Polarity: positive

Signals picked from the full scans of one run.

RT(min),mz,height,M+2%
12.72,186.976,2.5e1,-
12.72,145.953,1.7e1,-
12.72,102.129,1.3e1,-
12.73,473.336,5.8e1,-
12.73,451.361,2.3e1,-
12.73,424.363,3.7e1,-
12.73,140.993,2.3e1,-
12.74,143.960,4.2e1,-
12.74,141.960,3.8e1,-
12.74,157.997,1.8e1,-
12.74,547.314,1.4e1,-
12.75,589.353,1.5e1,-
12.75,474.335,1.2e1,-
12.76,407.329,3.1e1,-
12.76,128.951,1.6e1,-
12.76,522.343,1.5e1,-
12.77,139.986,5.7e1,-
12.77,385.295,2.8e1,-
12.78,588.355,3.0e1,-
12.78,517.365,2.0e1,-
12.78,303.686,2.0e1,-
12.79,512.409,2.2e1,-
12.80,438.355,1.5e1,-
12.81,366.365,3.1e1,-
12.82,140.998,2.7e1,-
12.82,153.963,1.3e1,-
12.83,158.963,4.0e1,-
12.84,517.352,1.5e1,-
12.84,157.997,1.6e1,-
12.84,137.962,1.3e1,-
12.85,182.965,2.7e1,-
12.85,496.417,1.8e1,-
12.87,408.358,4.1e1,-
12.87,468.380,2.9e1,-
12.89,143.956,3.4e1,-
12.90,429.315,4.6e1,-
12.90,186.975,2.6e1,-
12.90,517.367,1.3e1,-
12.90,531.262,2.6e1,-
12.91,112.517,2.7e1,-
12.91,243.885,2.3e1,-
12.91,471.241,2.2e1,-
12.91,512.405,1.6e1,-
12.91,223.982,1.5e1,-
12.92,363.309,3.7e1,-
12.92,140.992,2.5e1,-
12.93,137.966,2.1e1,-
12.93,471.252,1.9e1,-
12.94,408.366,4.7e1,-
12.94,565.200,2.8e1,-
12.94,101.071,1.6e1,-
12.95,385.290,4.8e1,-
12.95,115.963,3.7e1,-
12.95,489.261,2.3e1,-
12.95,142.991,2.0e1,-
12.95,302.984,1.4e1,-
12.96,165.989,1.5e1,-
12.97,145.948,1.7e1,-
12.98,338.273,6.5e1,-
12.98,424.352,2.1e1,-
12.99,531.259,5.4e1,-
12.99,241.878,1.7e1,-
13.00,182.966,2.8e1,-
13.00,113.960,2.3e1,-
13.00,154.976,2.3e1,-
13.01,113.017,2.3e1,-
13.01,742.451,2.5e1,-
13.01,228.226,2.3e1,-
13.01,350.322,1.3e1,-
13.02,545.382,7.2e1,-
13.02,141.958,3.6e1,-
13.02,719.348,1.7e1,-
13.03,466.212,5.8e1,-
13.03,875.527,2.6e1,-
13.03,927.420,1.5e1,-
13.04,659.351,7.0e1,-
13.04,335.252,4.1e1,-
13.04,271.191,1.5e1,-
13.04,137.966,1.4e1,-
13.05,659.361,6.3e1,-
13.05,896.500,4.2e1,-
13.05,271.084,3.5e1,-
13.05,588.351,3.3e1,-
13.05,829.422,1.2e1,-
13.05,1029.356,1.1e1,-
13.05,138.975,1.1e1,-
13.06,143.961,4.1e1,-
13.06,385.293,2.2e1,-
13.06,678.460,1.7e1,-
13.08,113.963,2.7e1,-
13.09,241.884,2.0e1,-
13.09,117.960,1.4e1,-
13.10,184.986,5.5e1,-
13.10,341.257,2.0e1,-
13.10,100.010,1.8e1,-
13.10,468.385,1.4e1,-
13.11,140.994,2.9e1,-
13.12,545.374,7.1e1,-
13.12,975.439,1.9e1,-
13.12,391.179,1.5e1,-
